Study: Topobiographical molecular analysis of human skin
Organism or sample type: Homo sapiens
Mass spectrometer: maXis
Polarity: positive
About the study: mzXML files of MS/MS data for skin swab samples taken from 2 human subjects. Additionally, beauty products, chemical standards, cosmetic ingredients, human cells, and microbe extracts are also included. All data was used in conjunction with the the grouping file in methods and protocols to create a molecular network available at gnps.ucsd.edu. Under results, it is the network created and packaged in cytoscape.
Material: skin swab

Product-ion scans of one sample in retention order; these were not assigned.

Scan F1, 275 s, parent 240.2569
(163.076, 100)|(105.033, 93)|(183.176, 21)|(164.078, 15)|(180.114, 10)|(167.086, 10)|(170.995, 10)|(139.078, 9)|(169.007, 9)|(203.142, 9)|(122.053, 9)|(203.052, 9)|(217.071, 9)|(110.972, 8)|(115.004, 8)|(165.088, 8)|(186.925, 8)|(192.142, 8)|(223.052, 8)|(117.090, 8)|(125.090, 8)|(128.060, 8)|(150.975, 8)|(178.089, 8)|(223.171, 8)|(127.075, 7)|(161.031, 7)|(221.153, 7)

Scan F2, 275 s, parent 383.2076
(323.145, 100)|(263.122, 74)|(315.108, 53)|(178.992, 49)|(264.156, 49)|(324.145, 49)|(281.143, 47)|(347.219, 47)|(106.033, 45)|(181.054, 45)|(215.093, 45)|(335.218, 45)|(259.172, 43)|(270.074, 43)|(296.102, 43)|(119.082, 42)|(231.120, 42)|(344.155, 42)|(363.245, 42)|(111.083, 40)|(269.182, 40)|(293.177, 40)|(345.181, 40)|(348.261, 40)|(133.037, 38)|(333.185, 38)|(363.184, 38)|(368.260, 38)|(113.098, 36)|(183.144, 36)|(291.247, 36)|(345.282, 36)|(365.214, 36)|(121.101, 34)|(325.154, 34)|(381.187, 34)

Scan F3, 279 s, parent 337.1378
(335.220, 100)|(273.190, 14)|(301.218, 12)|(335.188, 12)|(187.113, 11)|(109.010, 10)|(160.989, 10)|(168.994, 10)|(213.042, 10)|(325.699, 10)|(157.015, 9)|(201.006, 9)|(201.124, 9)|(239.056, 9)|(145.097, 9)|(176.105, 9)|(250.942, 9)|(277.171, 9)|(288.205, 9)|(168.175, 8)|(173.079, 8)|(203.145, 8)|(301.249, 8)|(335.120, 8)

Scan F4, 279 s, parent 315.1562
(149.060, 100)|(105.032, 42)|(280.261, 11)|(240.237, 9)|(299.151, 8)|(91.062, 8)|(126.061, 7)|(254.143, 7)|(274.127, 7)|(95.092, 7)|(145.040, 7)|(280.161, 7)|(293.154, 7)|(300.167, 7)|(106.040, 7)|(209.114, 7)|(227.088, 7)|(233.223, 7)|(214.219, 6)|(111.121, 6)|(129.057, 6)|(282.278, 6)|(160.097, 6)|(222.038, 6)|(224.075, 6)|(121.102, 5)|(145.105, 5)|(153.098, 5)|(187.026, 5)|(199.172, 5)|(288.056, 5)|(295.193, 5)|(297.092, 5)|(150.064, 5)

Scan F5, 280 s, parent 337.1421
(335.219, 100)|(335.186, 40)|(223.052, 18)|(144.000, 16)|(133.095, 15)|(219.097, 15)|(291.206, 15)|(295.063, 15)|(217.142, 14)|(151.066, 14)|(155.105, 14)|(163.075, 14)|(158.133, 13)|(208.100, 13)|(243.090, 13)|(267.161, 13)|(248.162, 12)|(301.177, 12)|(107.084, 12)|(171.141, 12)|(257.973, 12)|(323.120, 12)

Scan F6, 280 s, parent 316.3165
(149.059, 100)|(105.033, 43)|(150.062, 31)|(280.263, 17)|(141.095, 13)|(285.225, 9)|(314.304, 8)|(286.156, 8)|(123.119, 7)|(278.247, 7)|(284.135, 7)|(230.118, 7)|(106.041, 7)|(106.068, 7)|(111.079, 7)|(179.141, 7)|(276.050, 7)|(185.103, 7)|(248.241, 7)|(279.137, 7)|(283.197, 7)|(106.084, 6)|(118.911, 6)|(281.264, 6)|(311.041, 6)|(119.084, 6)|(129.039, 6)|(197.003, 6)|(288.154, 6)|(198.057, 6)|(203.108, 6)|(229.103, 6)|(247.061, 6)|(250.256, 6)|(252.200, 6)|(281.200, 6)

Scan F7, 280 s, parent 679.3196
(365.136, 100)|(337.104, 55)|(366.139, 23)|(338.108, 18)|(335.184, 9)|(335.221, 8)|(631.200, 6)|(677.399, 5)|(339.112, 5)|(353.258, 5)|(442.251, 5)|(529.212, 5)|(237.126, 4)|(337.194, 4)|(415.251, 4)|(635.769, 4)|(98.097, 4)|(209.049, 4)|(513.059, 4)|(589.326, 4)|(357.215, 4)|(367.141, 4)|(434.272, 4)|(443.268, 4)|(514.181, 4)|(161.097, 4)|(217.127, 4)|(221.118, 4)|(329.177, 4)|(404.250, 4)|(146.100, 4)|(151.083, 4)|(238.168, 4)|(260.139, 4)|(391.232, 4)|(515.318, 4)

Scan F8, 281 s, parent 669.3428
(667.339, 100)|(141.074, 86)|(129.070, 63)|(180.098, 61)|(123.081, 59)|(295.179, 58)|(157.101, 51)|(553.239, 51)|(169.100, 49)|(155.087, 48)|(353.202, 42)|(533.883, 42)|(667.261, 42)|(95.051, 41)|(666.350, 41)|(477.254, 39)|(263.130, 38)|(329.145, 38)|(476.957, 38)|(589.819, 38)|(609.257, 38)|(150.097, 37)|(391.201, 37)|(162.130, 35)|(359.218, 35)|(415.013, 35)|(529.252, 35)|(549.006, 35)|(571.836, 35)|(366.138, 34)|(373.229, 34)|(494.010, 34)|(93.069, 32)|(107.084, 32)|(135.077, 32)|(179.083, 32)

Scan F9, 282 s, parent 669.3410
(316.286, 100)|(169.103, 72)|(298.276, 48)|(147.081, 42)|(432.244, 41)|(280.264, 38)|(609.266, 35)|(228.949, 31)|(117.072, 30)|(179.003, 30)|(469.241, 30)|(533.313, 30)|(107.090, 29)|(228.150, 29)|(317.137, 29)|(131.088, 28)|(248.238, 28)|(281.263, 28)|(295.179, 28)|(331.117, 28)|(549.230, 28)|(129.069, 27)|(223.097, 27)|(263.240, 27)|(309.161, 27)|(377.687, 27)|(435.122, 27)|(573.835, 27)|(135.078, 26)|(181.100, 26)|(209.042, 26)|(244.266, 26)|(287.163, 26)|(345.177, 26)|(513.285, 26)|(526.143, 26)

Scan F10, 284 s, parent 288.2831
(227.200, 100)|(106.086, 30)|(228.202, 22)|(109.101, 6)|(183.179, 5)|(161.094, 4)|(176.987, 4)|(269.270, 4)|(105.037, 3)|(107.094, 3)|(193.124, 3)|(194.090, 3)|(260.126, 3)|(108.090, 3)|(225.088, 3)|(230.178, 2)|(251.200, 2)|(271.186, 2)

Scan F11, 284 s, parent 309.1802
(137.056, 100)|(277.119, 93)|(147.045, 91)|(162.068, 75)|(207.080, 73)|(161.060, 62)|(107.049, 60)|(178.077, 60)|(255.104, 58)|(120.052, 51)|(147.081, 51)|(201.094, 51)|(185.094, 45)|(156.092, 44)|(254.130, 44)|(105.066, 43)|(225.061, 40)|(229.092, 40)|(189.087, 39)|(221.128, 39)|(307.199, 39)|(291.196, 38)|(235.077, 37)|(273.178, 37)|(209.119, 35)|(131.085, 34)|(223.029, 34)|(223.133, 33)|(135.070, 31)|(165.085, 31)|(117.071, 30)|(152.071, 30)|(163.076, 30)|(183.074, 30)|(102.046, 29)|(105.041, 29)

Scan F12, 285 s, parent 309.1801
(163.074, 100)|(107.050, 75)|(267.099, 69)|(255.099, 66)|(229.084, 55)|(175.074, 54)|(235.076, 50)|(293.203, 48)|(215.104, 46)|(137.058, 46)|(289.179, 43)|(161.061, 42)|(162.064, 42)|(207.081, 38)|(128.063, 37)|(307.192, 37)|(191.136, 35)|(115.054, 34)|(230.088, 34)|(222.091, 32)|(171.078, 31)|(249.123, 31)|(185.098, 30)|(159.079, 29)|(277.128, 28)|(178.078, 27)|(239.111, 27)|(259.111, 27)|(251.100, 26)|(250.135, 24)|(131.048, 23)|(183.095, 23)|(201.099, 23)|(229.127, 23)|(147.047, 22)|(149.010, 22)

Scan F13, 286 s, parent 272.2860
(254.247, 100)|(224.239, 17)|(255.252, 16)|(236.235, 10)|(183.171, 8)|(158.967, 7)|(149.064, 6)|(150.136, 6)|(237.236, 5)|(105.030, 5)|(223.070, 5)|(208.209, 5)|(100.075, 5)|(105.067, 5)|(225.237, 5)|(174.145, 4)|(176.155, 4)|(235.994, 4)|(210.219, 4)|(256.178, 4)|(115.056, 4)

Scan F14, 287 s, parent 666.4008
(649.305, 100)|(155.071, 50)|(650.315, 37)|(111.042, 17)|(173.079, 15)|(389.175, 12)|(217.108, 11)|(651.314, 11)|(156.075, 10)|(467.231, 7)|(287.175, 7)|(664.371, 6)|(475.268, 6)|(587.263, 6)|(101.059, 5)|(169.096, 5)|(605.278, 5)|(119.089, 5)|(129.058, 5)|(605.291, 5)|(137.018, 5)|(347.181, 5)|(457.959, 4)|(334.196, 4)|(467.896, 4)|(567.680, 4)|(121.099, 4)|(549.290, 4)|(113.062, 4)|(116.054, 4)|(126.070, 4)|(175.122, 4)|(650.766, 4)|(109.068, 4)|(133.102, 4)|(221.082, 4)

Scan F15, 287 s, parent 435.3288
(433.257, 100)|(396.196, 38)|(225.121, 36)|(139.050, 35)|(408.687, 35)|(105.035, 34)|(225.166, 34)|(249.151, 34)|(163.074, 32)|(193.055, 32)|(261.111, 32)|(105.067, 31)|(140.048, 31)|(147.073, 31)|(433.056, 31)|(95.063, 30)|(109.070, 30)|(121.038, 30)|(123.050, 30)|(351.217, 30)|(376.239, 30)|(99.040, 28)|(125.092, 28)|(141.050, 28)|(261.215, 28)|(268.130, 28)|(325.168, 28)|(417.074, 28)|(115.019, 26)|(195.094, 26)|(208.074, 26)|(226.118, 26)|(227.127, 26)|(250.070, 26)|(299.158, 26)|(341.189, 26)

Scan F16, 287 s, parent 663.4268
(649.310, 100)|(155.069, 44)|(173.083, 17)|(650.310, 16)|(217.103, 12)|(111.043, 8)|(527.262, 7)|(113.058, 6)|(587.272, 6)|(349.203, 5)|(365.130, 5)|(156.074, 5)|(227.141, 5)|(127.074, 5)|(319.189, 4)|(625.350, 4)|(347.178, 4)|(352.217, 4)|(243.119, 4)|(351.184, 4)|(273.154, 4)|(107.086, 4)|(280.161, 4)|(99.047, 4)|(541.809, 4)|(101.063, 4)|(158.095, 4)|(489.122, 4)|(169.102, 4)|(186.127, 4)|(112.048, 3)|(163.150, 3)|(186.073, 3)|(361.198, 3)|(128.063, 3)|(143.090, 3)

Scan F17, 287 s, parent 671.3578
(669.272, 100)|(156.074, 22)|(651.320, 21)|(650.319, 20)|(155.068, 19)|(164.076, 17)|(667.338, 15)|(261.105, 15)|(251.137, 14)|(668.338, 14)|(455.195, 12)|(330.228, 12)|(199.155, 11)|(183.102, 11)|(246.150, 11)|(665.182, 11)|(113.066, 11)|(609.320, 11)|(131.085, 10)|(153.081, 10)|(193.155, 10)|(473.083, 10)|(202.101, 10)|(322.185, 10)|(527.302, 10)|(537.270, 10)|(111.046, 9)|(137.062, 9)|(165.069, 9)|(250.168, 9)|(417.228, 9)|(536.330, 9)

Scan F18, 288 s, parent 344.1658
(163.075, 100)|(105.034, 43)|(164.079, 16)|(251.075, 10)|(327.217, 9)|(283.188, 7)|(311.208, 7)|(147.123, 6)|(207.172, 6)|(305.106, 6)|(105.073, 6)|(162.853, 6)|(181.068, 6)|(239.135, 6)|(167.102, 5)|(342.078, 5)|(115.087, 5)|(145.066, 5)|(265.114, 5)|(300.215, 5)|(324.190, 5)|(342.313, 5)|(106.037, 5)|(152.138, 5)|(121.065, 4)|(165.086, 4)|(265.179, 4)|(280.108, 4)|(307.195, 4)|(327.261, 4)|(148.039, 4)|(175.146, 4)|(201.113, 4)|(241.230, 4)|(245.143, 4)|(329.246, 4)

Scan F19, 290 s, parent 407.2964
(389.243, 100)|(121.039, 57)|(390.250, 23)|(205.190, 22)|(365.136, 20)|(237.159, 16)|(229.151, 15)|(251.213, 15)|(93.048, 15)|(193.083, 14)|(259.085, 14)|(375.217, 14)|(112.085, 13)|(127.075, 13)|(347.186, 13)|(391.257, 13)|(405.234, 13)|(120.091, 13)|(293.058, 13)|(307.140, 13)|(401.006, 13)|(122.043, 12)|(139.052, 12)|(181.086, 12)|(287.210, 12)|(385.227, 12)|(302.150, 12)|(338.169, 12)|(390.050, 12)|(404.222, 12)|(404.250, 12)|(155.107, 11)|(209.076, 11)|(251.074, 11)|(275.050, 11)|(281.223, 11)

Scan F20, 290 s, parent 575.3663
(337.105, 100)|(261.108, 43)|(387.200, 39)|(227.129, 34)|(401.220, 28)|(539.286, 26)|(415.231, 24)|(338.105, 23)|(557.297, 21)|(365.137, 20)|(369.188, 16)|(365.245, 15)|(541.281, 14)|(214.115, 14)|(573.308, 13)|(230.250, 13)|(135.079, 12)|(572.331, 12)|(397.227, 11)|(384.207, 9)|(335.219, 9)|(402.216, 9)|(381.185, 8)|(422.181, 8)|(521.265, 8)|(170.052, 8)|(245.140, 8)|(262.112, 8)|(383.207, 8)|(540.293, 8)|(107.084, 7)|(393.438, 7)|(572.269, 7)|(104.034, 7)|(285.074, 7)|(388.205, 7)

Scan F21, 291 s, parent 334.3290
(332.315, 100)|(149.059, 63)|(105.033, 27)|(150.063, 21)|(270.277, 16)|(106.039, 12)|(288.234, 11)|(272.264, 9)|(316.287, 9)|(218.077, 8)|(148.911, 8)|(176.089, 8)|(234.119, 8)|(248.106, 8)|(318.981, 7)|(149.129, 7)|(221.106, 7)|(273.078, 7)|(157.017, 7)|(157.990, 7)|(201.006, 7)|(262.131, 7)|(200.065, 6)|(229.037, 6)|(242.096, 6)|(291.145, 6)|(299.199, 6)|(155.110, 6)|(252.965, 6)|(275.086, 6)|(281.147, 6)|(182.996, 6)|(189.035, 6)|(317.130, 6)|(271.279, 4)|(317.286, 4)

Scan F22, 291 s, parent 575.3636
(337.103, 100)|(261.110, 36)|(365.138, 36)|(338.110, 24)|(262.116, 23)|(227.125, 18)|(339.110, 16)|(296.085, 16)|(397.216, 15)|(337.148, 15)|(129.066, 14)|(387.197, 13)|(539.284, 12)|(573.273, 11)|(558.302, 11)|(384.186, 10)|(325.960, 10)|(366.135, 10)|(126.972, 9)|(297.198, 9)|(95.962, 9)|(339.153, 9)|(340.064, 9)|(171.104, 8)|(239.169, 8)|(259.156, 8)|(394.160, 8)|(557.414, 8)|(182.091, 8)|(199.096, 8)|(225.082, 8)|(233.071, 8)|(245.143, 8)|(265.114, 8)|(313.158, 8)|(389.216, 8)

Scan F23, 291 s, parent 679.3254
(365.135, 100)|(337.104, 51)|(366.140, 22)|(338.109, 22)|(677.381, 15)|(367.133, 8)|(679.320, 8)|(348.373, 7)|(168.095, 7)|(307.182, 6)|(168.994, 6)|(336.150, 6)|(401.731, 6)|(171.039, 6)|(420.258, 6)|(421.879, 6)|(553.651, 6)|(652.364, 6)|(106.037, 6)|(123.081, 6)|(230.246, 6)|(540.154, 6)|(543.824, 6)|(93.074, 6)|(484.280, 6)|(503.303, 6)|(520.798, 6)|(227.134, 5)|(282.164, 5)|(529.240, 5)|(645.299, 5)|(321.140, 5)|(334.178, 5)|(387.189, 5)|(393.075, 5)|(431.232, 5)

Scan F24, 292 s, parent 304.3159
(286.273, 100)|(268.262, 56)|(269.270, 32)|(256.264, 30)|(287.276, 18)|(245.131, 16)|(283.696, 15)|(204.118, 13)|(199.096, 12)|(253.177, 11)|(199.158, 11)|(302.102, 11)|(109.101, 10)|(171.031, 10)|(173.152, 10)|(250.250, 10)|(113.056, 10)|(119.084, 10)|(122.080, 10)|(238.254, 10)|(251.200, 10)|(268.187, 10)|(271.120, 10)|(153.086, 9)|(155.068, 9)|(205.114, 9)|(252.194, 9)|(260.178, 9)|(263.072, 9)|(285.061, 9)|(298.152, 9)|(135.116, 9)|(143.048, 9)|(191.110, 9)|(267.175, 9)|(286.345, 9)

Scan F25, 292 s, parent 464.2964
(147.117, 100)|(148.119, 31)|(207.136, 27)|(387.202, 27)|(105.068, 21)|(462.309, 14)|(327.178, 11)|(261.107, 10)|(386.720, 10)|(377.660, 10)|(127.075, 9)|(285.170, 9)|(304.165, 9)|(120.089, 9)|(133.102, 9)|(212.042, 9)|(222.080, 9)|(224.123, 9)|(239.126, 9)|(353.199, 9)|(113.093, 8)|(132.087, 8)|(165.055, 8)|(167.038, 8)|(268.159, 8)|(293.157, 8)|(312.231, 8)|(103.054, 8)|(243.146, 8)|(263.201, 8)|(305.213, 8)|(348.132, 8)|(106.074, 8)|(125.088, 8)|(267.163, 8)|(273.026, 8)

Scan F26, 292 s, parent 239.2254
(163.075, 100)|(105.034, 45)|(179.179, 10)|(211.205, 9)|(109.106, 7)|(210.107, 7)|(106.036, 6)|(164.078, 6)|(209.073, 6)|(213.115, 6)|(219.100, 6)|(237.129, 6)|(97.066, 6)|(230.100, 6)|(153.091, 6)|(212.211, 6)|(98.916, 5)|(106.072, 5)|(117.090, 5)|(118.065, 5)|(170.055, 5)|(221.002, 5)|(221.124, 5)|(123.114, 5)|(137.097, 5)|(149.137, 5)|(196.061, 5)|(237.195, 5)

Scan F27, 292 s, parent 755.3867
(117.072, 100)|(195.118, 91)|(155.086, 89)|(575.232, 83)|(413.173, 78)|(339.223, 67)|(143.083, 61)|(695.303, 59)|(552.197, 56)|(381.230, 54)|(348.039, 52)|(409.258, 52)|(492.761, 52)|(671.247, 52)|(137.095, 50)|(185.133, 50)|(337.103, 50)|(444.089, 50)|(463.083, 50)|(595.603, 50)|(165.073, 48)|(191.088, 48)|(255.136, 48)|(614.839, 48)|(635.263, 48)|(245.162, 46)|(323.221, 46)|(429.109, 46)|(499.230, 46)|(595.277, 46)|(655.318, 46)|(119.087, 44)|(151.112, 44)|(166.078, 44)|(173.102, 44)|(259.121, 44)

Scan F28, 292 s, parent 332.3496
(149.059, 100)|(105.035, 35)|(150.066, 15)|(330.237, 14)|(106.037, 9)|(277.210, 9)|(270.277, 9)|(315.212, 8)|(189.060, 7)|(233.218, 6)|(263.082, 6)|(113.096, 6)|(312.692, 6)|(148.819, 6)|(166.132, 6)|(251.228, 6)|(294.165, 6)|(304.148, 6)|(133.106, 6)|(169.120, 6)|(299.199, 6)|(109.101, 5)|(141.085, 5)|(151.067, 5)|(171.148, 5)|(173.107, 5)|(229.202, 5)|(153.135, 5)|(247.080, 5)|(251.995, 5)|(317.141, 5)|(155.106, 5)|(197.010, 5)|(256.000, 5)|(266.196, 5)|(280.234, 5)

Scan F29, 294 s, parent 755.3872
(170.105, 100)|(695.289, 66)|(195.117, 63)|(207.115, 63)|(116.060, 56)|(365.143, 56)|(445.267, 56)|(254.163, 53)|(169.101, 50)|(276.823, 49)|(142.062, 47)|(429.191, 46)|(115.054, 43)|(166.082, 41)|(226.145, 41)|(510.896, 41)|(205.097, 40)|(563.797, 40)|(753.427, 40)|(232.155, 39)|(335.152, 39)|(443.264, 37)|(526.120, 37)|(598.722, 37)|(111.075, 36)|(119.087, 36)|(164.093, 36)|(255.145, 36)|(371.089, 36)|(385.989, 36)|(387.248, 36)|(410.164, 36)|(493.284, 36)|(510.119, 36)|(594.754, 36)|(143.085, 34)

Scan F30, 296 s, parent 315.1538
(149.060, 100)|(105.032, 30)|(280.264, 28)|(254.245, 22)|(298.274, 18)|(150.064, 15)|(281.267, 11)|(299.278, 10)|(245.224, 10)|(121.102, 10)|(201.102, 8)|(257.150, 8)|(193.141, 7)|(109.104, 7)|(115.051, 6)|(136.049, 6)|(203.125, 6)|(95.086, 6)|(97.105, 6)|(107.049, 5)|(134.101, 5)|(163.109, 5)|(191.030, 5)|(255.266, 5)|(263.232, 5)|(268.029, 5)|(298.236, 5)|(231.114, 5)|(245.154, 5)|(251.194, 5)|(125.097, 5)|(271.058, 5)|(109.064, 5)|(139.071, 5)|(143.074, 5)|(148.114, 5)

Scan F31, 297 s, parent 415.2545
(119.086, 100)|(135.081, 19)|(120.088, 17)|(91.055, 14)|(133.065, 13)|(107.088, 9)|(136.084, 9)|(281.138, 9)|(341.188, 9)|(103.055, 6)|(117.073, 6)|(169.123, 6)|(218.153, 6)|(309.133, 6)|(179.008, 5)|(266.173, 5)|(413.249, 5)|(111.083, 5)|(186.064, 5)|(403.243, 5)|(221.156, 5)|(265.179, 5)|(277.177, 5)|(278.052, 5)|(125.095, 5)|(205.085, 5)|(285.121, 5)|(320.253, 5)|(336.333, 5)|(382.162, 5)|(395.104, 5)|(99.088, 4)|(113.057, 4)|(129.054, 4)|(239.169, 4)|(381.129, 4)

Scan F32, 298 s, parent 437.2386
(435.262, 100)|(119.089, 75)|(315.192, 71)|(105.039, 65)|(388.763, 63)|(369.196, 61)|(417.094, 59)|(344.148, 57)|(160.091, 55)|(104.061, 53)|(276.116, 53)|(302.226, 51)|(324.139, 51)|(333.186, 51)|(392.669, 51)|(91.050, 49)|(211.098, 49)|(239.144, 47)|(257.109, 47)|(267.134, 47)|(288.174, 45)|(313.191, 45)|(121.036, 43)|(156.077, 43)|(217.898, 43)|(282.159, 43)|(345.148, 43)|(386.829, 43)|(127.110, 41)|(178.012, 41)|(178.070, 41)|(203.097, 41)|(242.092, 41)|(281.163, 41)|(315.147, 41)|(399.078, 41)

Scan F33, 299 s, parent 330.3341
(149.060, 100)|(294.280, 42)|(105.035, 16)|(313.289, 15)|(295.286, 11)|(275.205, 9)|(109.102, 9)|(163.076, 9)|(150.062, 8)|(252.207, 7)|(293.208, 7)|(312.289, 7)|(211.207, 6)|(127.113, 6)|(171.101, 5)|(235.170, 5)|(257.178, 5)|(277.217, 5)|(276.202, 5)|(152.109, 5)|(93.057, 5)|(139.074, 5)|(286.950, 5)|(114.094, 5)|(136.112, 5)|(146.100, 5)|(191.148, 5)|(215.096, 5)|(261.118, 5)|(295.172, 5)|(309.158, 5)|(328.125, 5)|(240.142, 4)|(295.220, 4)|(125.094, 4)|(135.001, 4)

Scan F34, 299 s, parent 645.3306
(365.138, 100)|(366.135, 26)|(303.117, 22)|(149.060, 14)|(304.127, 12)|(171.137, 12)|(129.069, 12)|(343.208, 9)|(643.281, 9)|(105.030, 9)|(123.117, 9)|(501.093, 8)|(137.097, 8)|(181.089, 8)|(185.014, 8)|(224.120, 8)|(333.185, 8)|(363.223, 8)|(399.118, 8)|(627.465, 8)|(125.101, 7)|(187.077, 7)|(219.121, 7)|(244.872, 7)|(294.277, 7)|(335.138, 7)|(382.135, 7)|(445.258, 7)|(505.732, 7)|(215.142, 7)|(240.074, 7)|(454.265, 7)|(455.274, 7)|(472.297, 7)|(218.204, 7)|(229.136, 7)

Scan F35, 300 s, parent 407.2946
(389.245, 100)|(121.040, 76)|(390.247, 74)|(405.227, 26)|(292.164, 20)|(376.216, 20)|(275.132, 20)|(121.064, 18)|(405.014, 18)|(165.062, 17)|(138.102, 17)|(143.089, 17)|(160.986, 17)|(271.166, 17)|(289.032, 17)|(105.030, 16)|(158.125, 16)|(289.164, 16)|(239.159, 15)|(345.196, 15)|(371.265, 15)|(391.258, 15)|(394.207, 15)|(201.039, 14)|(255.170, 14)|(261.102, 14)|(268.143, 14)|(383.108, 14)|(387.326, 14)|(139.050, 12)|(149.093, 12)|(387.243, 11)|(393.280, 11)

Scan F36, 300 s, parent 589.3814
(401.216, 100)|(415.233, 55)|(571.313, 50)|(553.300, 50)|(383.206, 47)|(227.129, 37)|(213.112, 26)|(572.323, 23)|(535.288, 21)|(554.304, 21)|(416.236, 19)|(125.096, 17)|(397.223, 16)|(402.219, 15)|(171.102, 15)|(107.086, 13)|(384.216, 13)|(228.128, 12)|(573.323, 11)|(139.072, 7)|(231.126, 7)|(97.097, 7)|(587.315, 7)|(91.055, 6)|(103.053, 6)|(379.207, 6)|(417.240, 6)|(558.979, 6)|(153.093, 6)|(169.089, 6)|(199.136, 6)|(264.163, 6)|(271.176, 6)|(355.200, 6)|(429.768, 6)|(221.141, 6)

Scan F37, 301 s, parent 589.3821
(227.128, 100)|(401.216, 86)|(571.311, 79)|(415.234, 72)|(553.300, 72)|(383.206, 71)|(125.097, 33)|(213.112, 32)|(397.220, 32)|(402.223, 30)|(572.315, 28)|(384.209, 27)|(554.300, 22)|(416.241, 15)|(228.128, 14)|(337.105, 13)|(403.229, 13)|(107.085, 12)|(97.101, 12)|(111.078, 11)|(587.281, 11)|(245.137, 9)|(379.208, 8)|(535.283, 8)|(589.381, 8)|(155.078, 8)|(245.074, 8)|(305.171, 8)|(398.230, 8)|(534.200, 8)|(473.269, 8)|(345.198, 8)|(189.109, 7)|(377.111, 7)|(153.091, 7)|(371.181, 7)

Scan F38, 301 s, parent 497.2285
(261.109, 100)|(463.309, 44)|(342.173, 43)|(494.306, 39)|(151.078, 36)|(371.200, 36)|(314.131, 35)|(337.108, 35)|(343.112, 33)|(133.072, 32)|(155.107, 32)|(319.183, 32)|(285.064, 31)|(125.097, 29)|(205.108, 29)|(251.200, 29)|(299.161, 29)|(371.725, 29)|(245.078, 28)|(341.218, 28)|(123.077, 27)|(187.151, 27)|(289.242, 27)|(347.301, 27)|(381.195, 27)|(131.084, 25)|(163.109, 25)|(223.130, 25)|(233.071, 25)|(253.145, 25)|(266.177, 25)|(360.235, 25)|(394.200, 25)|(419.302, 25)|(365.129, 21)|(495.299, 20)

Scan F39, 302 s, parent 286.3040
(268.264, 100)|(269.266, 26)|(238.253, 22)|(250.249, 8)|(251.120, 7)|(179.176, 7)|(262.137, 7)|(277.075, 6)|(239.021, 6)|(143.991, 5)|(125.097, 5)|(239.253, 5)|(252.090, 5)|(121.102, 5)|(183.064, 5)|(221.186, 5)|(247.236, 5)|(249.178, 5)|(213.164, 4)|(95.103, 4)|(163.074, 4)|(195.098, 4)|(197.092, 4)|(222.222, 4)|(226.256, 4)|(253.196, 4)|(162.004, 4)|(197.188, 4)|(210.121, 4)|(213.086, 4)|(228.015, 4)|(270.266, 4)|(97.067, 4)|(114.098, 4)|(135.119, 4)|(175.156, 4)

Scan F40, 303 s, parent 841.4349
(131.086, 100)|(95.047, 78)|(165.070, 76)|(135.082, 72)|(196.134, 67)|(221.134, 67)|(195.111, 65)|(259.137, 63)|(261.163, 63)|(279.175, 61)|(437.236, 57)|(481.223, 57)|(163.112, 54)|(211.108, 54)|(601.258, 54)|(91.058, 52)|(119.084, 52)|(143.086, 52)|(169.100, 52)|(299.177, 52)|(463.271, 52)|(505.942, 52)|(104.055, 50)|(246.137, 50)|(280.124, 50)|(671.716, 50)|(837.420, 50)|(314.202, 48)|(404.006, 48)|(559.176, 48)|(185.102, 46)|(199.105, 46)|(456.934, 46)|(149.098, 44)|(153.083, 44)|(179.086, 44)
